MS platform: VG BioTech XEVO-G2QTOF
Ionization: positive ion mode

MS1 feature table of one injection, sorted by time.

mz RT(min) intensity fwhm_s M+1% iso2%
391.125 3.80 9.2e2 1 - -
1210.532 3.80 8.5e2 1 - -
621.250 3.80 6.0e2 1 - -
501.093 3.80 5.8e2 2 - -
266.097 3.80 8.9e2 1 - -
654.264 3.80 6.6e2 1 - -
589.218 3.80 8.5e2 1 - -
417.177 3.81 1.2e3 1 - -
482.177 3.81 9.8e2 1 - -
609.290 3.81 8.5e2 1 - -
414.221 3.81 6.6e2 1 - -
422.149 3.81 5.7e2 2 - -
448.103 3.81 1.9e3 5 - -
201.164 3.81 1.6e3 3 15 -
205.086 3.81 8.0e2 4 - -
576.271 3.81 6.6e2 1 48 -
264.155 3.81 6.1e2 1 - -
827.324 3.81 7.8e2 0 - -
198.119 3.81 6.3e2 2 - -
626.306 3.81 1.1e3 1 54 -
624.280 3.81 8.0e2 1 32 -
219.175 3.81 1.5e3 2 - -
414.164 3.81 7.6e2 2 47 -
490.172 3.81 1.2e3 3 - -
482.185 3.81 8.7e2 3 - -
626.297 3.82 1.1e3 2 56 -
381.229 3.82 7.9e2 1 16 -
482.195 3.82 7.6e2 1 - -
137.096 3.82 6.8e2 5 - -
449.109 3.82 9.1e2 4 - -
1020.486 3.82 7.7e2 1 - -
419.165 3.82 7.3e2 2 - -
606.284 3.82 5.8e2 1 39 -
441.249 3.82 7.0e2 1 - -
654.269 3.82 6.9e2 1 - -
684.258 3.82 5.8e2 3 - -
610.305 3.83 6.3e2 2 - -
265.107 3.83 1.0e3 1 - -
609.291 3.83 9.0e2 2 - -
592.299 3.84 1.1e3 1 - -
933.263 3.84 7.9e2 1 32 -
224.165 3.84 1.7e3 7 - -
435.153 3.84 7.5e2 1 - -
417.175 3.84 8.3e2 2 - -
413.220 3.84 1.2e3 2 - -
567.182 3.85 2.0e3 2 - -
521.259 3.85 6.9e2 2 - -
284.128 3.85 6.1e2 2 - -
576.272 3.85 9.0e2 1 - -
153.126 3.85 6.0e2 3 - -
624.279 3.85 1.0e3 1 - -
435.160 3.85 6.4e2 1 - -
135.116 3.85 9.5e2 2 - -
263.150 3.85 7.0e2 1 - -
434.144 3.86 6.8e2 1 - -
625.302 3.86 6.4e2 1 - -
612.173 3.86 7.7e2 0 - -
1018.489 3.87 5.9e2 1 - -
453.263 3.87 8.6e2 1 - -
448.107 3.87 7.6e2 1 - -
263.150 3.87 7.4e2 1 - -
1019.467 3.87 5.9e2 1 60 -
158.961 3.87 8.4e2 4 - -
163.060 3.87 6.5e2 1 - -
626.279 3.87 6.0e2 1 63 -
189.127 3.87 5.8e2 2 - -
625.291 3.87 1.5e3 1 - -
640.281 3.87 7.7e2 2 38 -
123.080 3.87 6.8e2 2 - -
413.225 3.87 6.7e2 1 - -
309.079 3.87 6.4e2 2 - -
1018.466 3.88 1.4e3 1 - -
490.169 3.88 1.4e3 2 - -
387.193 3.88 5.8e2 1 - -
327.089 3.88 5.9e2 3 - -
640.270 3.88 9.5e2 1 - -
387.202 3.88 8.0e2 2 - -
175.075 3.88 8.4e2 2 - -
1019.481 3.88 6.2e2 1 79 -
467.102 3.89 1.2e3 1 - -
1018.477 3.89 6.8e2 1 - -
295.101 3.90 8.6e2 3 - -
315.144 3.90 6.3e2 0 - -
413.219 3.90 6.7e2 2 - -
1018.455 3.90 7.5e2 1 - -
471.125 3.91 8.7e2 1 21 -
182.080 3.91 9.5e2 3 - -
309.119 3.91 9.6e2 3 - -
295.105 3.91 5.9e2 1 - -
1221.332 3.92 8.4e2 1 - -
164.069 3.92 5.7e2 1 - -
1275.231 3.92 6.9e2 3 - -
594.287 3.92 6.3e2 1 - -
1221.308 3.93 9.5e2 3 - -
301.034 3.93 2.0e3 4 19 -
406.204 3.93 8.9e2 3 - -
191.144 3.93 5.7e2 1 - -
594.280 3.94 8.5e2 1 33 -
590.278 3.94 8.5e2 3 - -
622.266 3.94 6.2e2 4 36 -
363.142 3.94 1.4e3 3 - -
626.309 3.95 6.1e2 2 - -
370.243 3.95 1.2e3 2 - -
476.193 3.95 1.6e3 2 33 -
624.281 3.95 1.5e3 1 - -
237.184 3.96 1.0e3 3 - -
611.106 3.96 6.6e2 1 27 -
163.133 3.96 1.1e3 3 - -
255.193 3.96 6.8e2 2 - -
614.180 3.96 8.5e2 1 - -
626.298 3.96 6.5e2 1 43 -
422.190 3.96 6.7e2 1 - -
425.310 3.96 1.2e3 1 - -
167.070 3.96 6.3e2 2 - -
522.211 3.97 1.5e3 2 - -
185.081 3.97 1.1e3 3 13 -
785.419 3.97 6.7e2 1 - -
311.236 3.97 6.6e2 2 33 -
407.294 3.97 1.8e3 3 - -
443.316 3.97 1.2e3 3 35 -
523.214 3.97 6.0e2 1 - -
504.200 3.97 8.8e2 1 - -
219.174 3.97 8.3e2 2 - -
599.210 3.97 7.7e2 1 - -
625.289 3.97 7.4e2 3 - -
173.132 3.97 6.9e2 5 - -
606.277 3.97 1.4e3 1 42 -
576.273 3.97 8.2e2 1 - -
587.355 3.97 6.0e2 2 - -
329.247 3.98 1.5e3 2 22 -
549.245 3.98 6.5e2 1 - -
785.427 3.98 1.0e3 1 41 -
590.280 3.98 9.9e2 2 - -
371.205 3.98 8.1e2 1 - -
408.297 3.98 6.7e2 2 - -
624.286 3.98 1.9e3 4 - -
605.370 3.98 9.3e2 3 - -
426.309 3.98 9.1e2 3 - -
387.201 3.98 6.4e2 3 - -
599.218 3.98 8.4e2 1 - -
477.228 3.98 6.4e2 2 - -
139.075 3.99 7.3e2 4 - -
405.131 3.99 6.3e2 1 - -
206.080 3.99 9.9e2 3 - -
608.276 3.99 9.7e2 1 - -
321.145 3.99 7.2e2 2 - -
471.276 3.99 6.9e2 1 38 -
606.267 3.99 1.3e3 1 - -
206.082 3.99 9.9e2 3 - -
167.071 3.99 5.7e2 2 - -
344.149 4.00 1.2e3 3 31 -
503.194 4.00 8.4e2 2 - -
453.263 4.00 8.0e2 3 - -
785.443 4.00 6.0e2 1 - -
182.081 4.00 1.1e3 2 - -
169.086 4.00 1.8e3 3 11 -
477.234 4.00 6.6e2 2 - -
569.241 4.01 1.1e3 3 - -
579.207 4.01 1.3e3 3 46 -
193.159 4.01 6.5e2 4 - -
249.112 4.02 2.0e3 3 19 -
459.306 4.02 6.5e2 1 - -
624.282 4.03 1.2e3 4 - -
706.278 4.03 5.8e2 2 32 -
592.292 4.03 6.2e2 2 - -
387.201 4.04 6.1e2 2 - -
459.311 4.04 5.7e2 1 - -
369.189 4.04 6.7e2 1 - -
626.301 4.04 7.8e2 1 27 -
339.107 4.05 1.4e3 6 - -
158.961 4.05 9.9e2 6 - -
610.297 4.05 8.8e2 2 - -
612.161 4.05 7.0e2 3 - -
626.295 4.05 6.8e2 2 - -
351.107 4.06 9.0e2 3 - -
201.164 4.06 8.7e2 7 - -
467.234 4.06 1.5e3 2 33 -
609.293 4.06 1.1e3 4 - -
626.304 4.07 6.8e2 1 - -
491.299 4.07 8.2e2 3 - -
219.174 4.07 9.2e2 1 - -
555.365 4.07 8.6e2 1 - -
253.144 4.07 5.8e2 1 - -
466.107 4.08 6.9e2 2 - -
411.326 4.08 1.4e3 3 - -
137.096 4.08 7.6e2 2 - -
591.388 4.08 1.5e3 2 - -
329.247 4.08 1.2e3 3 - -
753.436 4.08 8.7e2 1 67 -
325.112 4.08 7.9e2 1 - -
756.347 4.08 6.2e2 2 - -
395.330 4.09 1.3e3 3 38 -
227.165 4.09 2.0e3 4 21 -
427.176 4.09 6.8e2 1 - -
377.320 4.09 1.6e3 3 - -
754.346 4.09 2.0e3 3 46 13
311.236 4.09 1.4e3 3 - -
573.377 4.09 1.2e3 3 38 -
301.180 4.09 1.2e3 3 - -
427.171 4.09 1.0e3 1 - -
429.334 4.09 7.6e2 1 - -
433.114 4.09 7.4e2 1 - -
314.138 4.09 5.9e2 3 - -
476.192 4.09 1.9e3 3 28 -
413.340 4.09 1.4e3 3 - -
434.272 4.09 8.3e2 2 - -
783.417 4.09 7.8e2 2 - -
592.392 4.09 6.2e2 2 - -
253.144 4.09 1.1e3 3 - -
915.496 4.09 7.2e2 2 42 -
933.516 4.09 6.3e2 1 - -
441.301 4.10 1.6e3 3 - -
327.231 4.10 9.0e2 1 - -
429.339 4.10 8.3e2 1 - -
945.463 4.10 7.5e2 2 - -
289.164 4.10 6.4e2 3 - -
603.355 4.10 1.5e3 3 - -
207.138 4.10 1.1e3 14 - -
182.190 4.10 8.5e2 6 - -
393.317 4.10 8.3e2 3 - -
621.363 4.10 1.1e3 3 36 -
606.264 4.10 6.4e2 1 - -
755.339 4.10 1.0e3 1 - -
933.266 4.11 1.8e3 2 42 -
434.279 4.11 9.1e2 1 - -
423.290 4.11 8.9e2 3 45 -
253.148 4.11 6.3e2 2 - -
395.339 4.11 5.7e2 1 - -
173.132 4.11 8.4e2 5 - -
714.280 4.11 6.7e2 2 46 -
592.291 4.11 5.8e2 1 - -
611.160 4.11 1.1e3 3 30 -
934.266 4.11 8.8e2 1 - -
555.367 4.11 8.2e2 2 53 -
608.276 4.13 1.4e3 1 - -
207.066 4.13 6.0e2 2 - -
133.101 4.13 1.2e3 4 - -
319.191 4.13 8.6e2 3 - -
754.344 4.13 7.4e2 1 - -
197.118 4.14 8.4e2 1 - -
225.149 4.14 8.0e2 4 - -
467.230 4.14 6.0e2 2 - -
933.254 4.14 7.2e2 2 - -
201.165 4.14 5.7e2 3 - -
175.148 4.15 1.8e3 4 - -
193.159 4.15 1.2e3 3 - -
339.105 4.15 1.1e3 2 - -
314.139 4.16 1.9e3 4 - -
197.116 4.16 1.0e3 3 - -
213.186 4.16 1.0e3 2 - -
467.241 4.16 6.3e2 2 - -
592.291 4.16 1.5e3 4 - -
422.202 4.16 1.4e3 2 - -
419.192 4.16 7.8e2 4 - -
633.121 4.19 6.5e2 4 31 -
588.262 4.19 8.6e2 4 - -
559.224 4.20 7.8e2 1 - -
1189.333 4.20 6.0e2 2 - -
559.215 4.21 7.1e2 1 33 -
745.308 4.21 1.2e3 2 33 -
607.273 4.21 8.8e2 1 - -
364.149 4.21 1.1e3 4 - -
372.212 4.22 6.0e2 4 - -
559.206 4.22 6.7e2 1 - -
415.234 4.22 6.3e2 3 - -
435.164 4.23 1.5e3 2 - -
598.173 4.23 8.3e2 1 - -
610.294 4.23 6.9e2 3 - -
253.180 4.23 5.9e2 3 - -
714.280 4.23 6.3e2 2 42 -
414.234 4.24 1.8e3 2 - -
626.294 4.24 9.8e2 1 - -
201.164 4.24 6.8e2 2 - -
519.253 4.24 6.6e2 1 - -
599.204 4.24 5.7e2 1 - -
593.312 4.25 8.2e2 1 - -
590.279 4.25 1.5e3 3 - -
442.264 4.25 1.4e3 2 - -
145.049 4.25 5.9e2 3 - -
501.250 4.25 7.2e2 3 - -
127.039 4.25 6.5e2 3 - -
622.280 4.25 6.1e2 1 - -
622.265 4.25 8.4e2 2 - -
219.174 4.25 7.9e2 3 - -
339.109 4.26 9.0e2 3 - -
414.227 4.26 8.9e2 0 - -
610.304 4.26 7.7e2 1 - -
622.369 4.26 1.6e3 3 - -
599.217 4.26 9.5e2 3 - -
654.259 4.26 9.5e2 3 63 -
585.342 4.26 2.0e3 2 - -
784.420 4.26 7.8e2 2 44 -
639.375 4.26 7.7e2 1 - -
567.333 4.26 6.3e2 3 47 -
469.259 4.26 5.9e2 2 - -
424.292 4.26 1.3e3 3 - -
406.283 4.26 1.1e3 2 - -
299.238 4.26 8.7e2 1 - -
654.242 4.26 7.6e2 1 - -
540.224 4.26 7.0e2 2 - -
309.222 4.27 1.8e3 3 19 -
605.352 4.27 7.0e2 1 - -
510.216 4.27 5.8e2 0 - -
374.220 4.27 8.8e2 1 - -
801.429 4.27 7.0e2 2 - -
783.413 4.27 1.8e3 2 - -
328.238 4.27 8.0e2 2 - -
765.399 4.27 6.9e2 1 - -
784.430 4.27 6.4e2 2 - -
197.117 4.27 6.1e2 2 - -
312.122 4.27 8.7e2 2 - -
328.232 4.27 8.4e2 3 - -
586.348 4.27 6.9e2 3 - -
574.281 4.27 6.0e2 2 38 -
312.126 4.28 7.2e2 1 - -
135.117 4.28 6.2e2 1 - -
346.246 4.28 5.9e2 3 - -
175.149 4.28 9.9e2 2 - -
460.312 4.28 6.3e2 1 - -
167.070 4.28 1.5e3 4 - -
622.272 4.28 7.9e2 3 - -
654.251 4.28 7.4e2 1 - -
639.368 4.28 7.4e2 1 - -
951.286 4.28 5.9e2 2 - -
640.276 4.28 9.6e2 1 - -
672.270 4.28 7.1e2 2 38 -
594.285 4.28 6.6e2 1 - -
372.209 4.28 1.6e3 2 - -
193.158 4.28 1.3e3 2 22 -
139.075 4.29 1.8e3 4 16 -
510.212 4.29 1.6e3 2 - -
437.269 4.29 8.3e2 3 - -
584.223 4.29 1.1e3 3 - -
858.379 4.29 6.6e2 1 - -
225.150 4.29 5.9e2 1 - -
151.111 4.29 8.7e2 2 - -
406.278 4.29 6.2e2 1 - -
562.191 4.29 1.4e3 3 - -
604.349 4.29 9.9e2 1 - -
287.129 4.29 7.5e2 2 - -
511.213 4.29 5.8e2 2 - -
528.221 4.30 1.6e3 2 51 12
254.154 4.30 1.0e3 4 - -
741.406 4.30 5.8e2 1 - -
594.299 4.30 1.0e3 4 - -
625.169 4.30 8.6e2 1 - -
467.243 4.30 7.8e2 2 - -
485.266 4.30 5.7e2 1 - -
612.302 4.30 9.9e2 1 - -
236.143 4.30 8.6e2 3 - -
339.106 4.31 9.1e2 2 - -
406.203 4.31 1.3e3 2 - -
390.284 4.31 7.3e2 2 - -
858.376 4.31 7.0e2 1 - -
585.340 4.31 6.1e2 1 - -
503.263 4.31 1.4e3 3 31 -
303.123 4.31 1.4e3 3 - -
253.180 4.31 1.0e3 2 - -
151.113 4.31 6.3e2 1 - -
640.287 4.32 6.8e2 1 - -
265.104 4.32 7.7e2 2 - -
454.266 4.32 6.1e2 4 - -
207.065 4.32 8.9e2 3 - -
401.163 4.32 1.9e3 1 26 9
622.268 4.32 1.1e3 2 - -
303.231 4.32 7.5e2 3 - -
235.169 4.32 6.7e2 3 - -
311.201 4.32 5.8e2 1 - -
485.254 4.33 1.3e3 2 33 -
471.276 4.33 9.3e2 1 32 -
239.179 4.33 8.2e2 2 - -
253.177 4.33 6.0e2 1 - -
265.107 4.33 9.6e2 3 - -
406.208 4.33 8.4e2 1 - -
285.185 4.33 8.1e2 3 - -
621.351 4.33 6.3e2 1 - -
753.329 4.33 5.9e2 2 - -
205.084 4.33 1.1e3 2 - -
435.253 4.34 1.2e3 3 - -
267.174 4.34 1.1e3 1 - -
390.284 4.34 6.3e2 1 - -
422.205 4.34 6.0e2 2 - -
475.217 4.34 1.3e3 4 - -
485.250 4.34 1.2e3 1 - -
449.230 4.34 6.0e2 1 - -
641.281 4.34 6.0e2 1 - -
404.189 4.35 2.1e3 3 28 17
453.259 4.35 1.1e3 1 - -
205.087 4.35 7.8e2 1 - -
309.223 4.35 6.0e2 1 - -
611.307 4.35 7.6e2 1 24 -
442.301 4.35 9.4e2 1 - -
714.280 4.35 7.8e2 3 - -
201.167 4.35 5.7e2 1 - -
622.257 4.35 6.7e2 2 - -
640.282 4.36 1.8e3 3 34 -
585.347 4.36 8.5e2 2 32 -
604.364 4.36 8.1e2 1 60 -
988.467 4.36 7.2e2 1 - -
169.086 4.36 1.8e3 6 17 -
